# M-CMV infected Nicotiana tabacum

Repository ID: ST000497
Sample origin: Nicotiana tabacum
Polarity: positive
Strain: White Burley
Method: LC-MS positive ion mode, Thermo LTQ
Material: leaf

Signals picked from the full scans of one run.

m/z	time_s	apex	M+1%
601.6	365	1.7e4	-
913.7	365	1.7e4	-
468.3	365	1.6e4	-
664.3	365	1.6e4	-
636.6	365	1.5e4	-
745.8	365	1.4e4	-
162.1	365	1.4e4	-
837.9	365	1.3e4	-
695.2	366	4.0e4	-
696.2	366	3.0e4	-
197.0	366	2.5e4	-
868.5	366	2.1e4	-
297.3	366	2.1e4	-
891.5	366	2.0e4	-
573.9	366	1.8e4	-
94.0	366	1.4e4	-
720.7	366	1.4e4	-
330.3	366	1.3e4	-
888.6	366	4.9e4	38
620.8	366	4.8e4	-
407.7	366	3.3e4	-
479.5	366	3.0e4	-
426.5	366	2.9e4	-
824.6	366	2.8e4	-
455.1	366	2.7e4	-
868.2	366	1.7e4	-
516.4	366	1.4e4	-
879.6	367	6.7e4	-
619.7	367	4.6e4	-
944.4	367	2.1e4	-
914.9	367	1.9e4	-
857.7	367	1.9e4	-
713.7	367	6.0e4	-
621.5	367	4.6e4	56
829.4	367	3.9e4	-
459.4	367	2.7e4	-
841.6	367	2.5e4	-
503.4	367	1.4e4	-
537.3	367	1.3e4	-
689.3	368	4.6e4	-
800.1	368	4.6e4	-
393.5	368	4.3e4	-
556.9	368	4.1e4	-
440.3	368	3.4e4	39
558.1	368	2.5e4	-
819.5	368	2.4e4	-
921.8	368	2.2e4	-
837.3	368	2.1e4	-
433.5	368	2.1e4	-
495.8	368	1.8e4	-
843.4	368	1.5e4	-
985.3	368	2.8e4	-
539.6	368	1.3e4	-
530.4	368	1.3e4	-
981.2	369	5.8e4	-
908.2	369	5.1e4	68
980.2	369	4.8e4	-
960.8	369	3.7e4	52
615.3	369	2.8e4	38
376.2	369	2.4e4	-
919.7	369	1.8e4	-
816.4	369	1.4e4	-
844.7	369	1.2e4	-
586.4	369	5.1e4	29
965.8	369	4.6e4	66
301.3	369	3.3e4	-
766.0	369	3.1e4	74
875.8	369	2.9e4	-
224.0	369	2.7e4	-
296.0	369	2.5e4	-
786.0	369	2.3e4	-
926.7	369	2.3e4	-
792.6	369	2.2e4	-
960.1	369	2.1e4	-
209.1	369	1.9e4	-
648.6	369	1.8e4	-
950.0	369	1.7e4	-
918.9	369	1.6e4	-
795.7	369	1.6e4	-
348.3	369	1.5e4	-
947.5	369	1.4e4	96
592.8	369	1.4e4	-
902.7	370	6.4e4	-
698.3	370	5.9e4	-
852.6	370	3.4e4	-
796.6	370	2.9e4	-
667.4	370	2.8e4	-
705.9	370	2.6e4	-
922.7	370	2.2e4	68
855.0	370	2.1e4	-
633.9	370	2.0e4	-
836.5	370	2.0e4	-
379.2	370	1.5e4	-
800.8	370	1.5e4	-
230.2	370	1.5e4	-
972.8	370	1.5e4	-
710.0	370	1.4e4	-
684.4	370	1.4e4	-
939.8	370	1.4e4	-
360.3	370	1.3e4	-
831.9	370	1.2e4	-
969.8	370	1.2e4	-
905.0	370	4.5e4	-
850.7	370	3.9e4	-
967.9	370	3.8e4	47
206.1	370	2.8e4	-
200.1	370	2.3e4	-
641.5	370	2.1e4	-
675.1	370	2.0e4	-
892.6	370	1.7e4	-
870.8	370	1.6e4	-
819.7	370	1.5e4	-
838.7	370	1.5e4	-
885.7	371	5.7e4	-
901.8	371	4.5e4	-
698.5	371	3.8e4	-
629.4	371	2.7e4	-
848.7	371	2.7e4	-
665.8	371	2.6e4	-
854.4	371	2.3e4	-
780.0	371	2.1e4	-
962.5	371	1.9e4	73
757.8	371	1.9e4	-
936.7	371	1.8e4	-
864.7	371	1.8e4	-
867.0	371	1.7e4	-
664.6	371	1.5e4	-
772.8	371	1.5e4	-
941.8	371	1.3e4	-
876.7	371	5.9e4	-
911.7	371	4.0e4	59
792.1	371	2.9e4	60
636.5	371	2.8e4	-
390.3	371	2.0e4	-
893.7	371	1.9e4	-
997.8	371	1.9e4	-
309.3	371	1.7e4	-
999.6	371	1.6e4	-
392.3	371	1.6e4	-
847.7	371	1.5e4	-
929.8	371	1.3e4	-
634.5	372	5.8e4	47
389.6	372	2.6e4	-
295.3	372	2.4e4	-
927.8	372	1.7e4	-
844.5	372	1.5e4	-
976.0	372	1.4e4	-
905.7	372	5.9e4	-
762.5	372	3.2e4	63
798.6	372	2.7e4	81
889.0	372	2.4e4	-
822.7	372	2.4e4	-
629.0	372	2.3e4	-
834.7	372	2.2e4	-
684.1	372	2.1e4	-
862.2	372	2.0e4	-
818.5	372	1.9e4	-
303.6	372	1.8e4	-
332.3	372	1.7e4	-
790.5	372	1.7e4	-
898.7	372	1.7e4	-
962.9	372	1.6e4	-
669.3	372	1.4e4	-
272.3	372	1.4e4	-
866.6	372	1.3e4	-
624.4	373	5.4e4	-
223.5	373	2.4e4	-
772.6	373	1.8e4	-
998.4	373	1.6e4	-
894.7	373	1.6e4	60
710.8	373	1.4e4	-
431.6	373	1.3e4	-
599.6	373	4.8e4	60
625.6	373	3.8e4	-
900.7	373	2.8e4	-
849.8	373	2.0e4	-
652.2	373	1.3e4	-
984.6	373	1.3e4	-
926.5	374	6.3e4	88
626.4	374	6.0e4	55
904.7	374	5.3e4	-
192.5	374	5.2e4	-
429.5	374	4.2e4	43
882.0	374	3.0e4	-
703.6	374	2.8e4	-
925.8	374	2.6e4	-
728.5	374	2.3e4	-
668.4	374	1.9e4	-
833.8	374	1.6e4	-
462.0	374	1.5e4	-
482.5	374	1.5e4	-
833.0	374	1.3e4	-
747.8	374	5.7e4	62
766.4	374	2.9e4	-
836.8	374	2.2e4	-
179.5	374	2.2e4	-
924.9	374	1.9e4	-
943.6	374	1.7e4	-
464.2	374	1.5e4	-
302.3	374	1.4e4	-
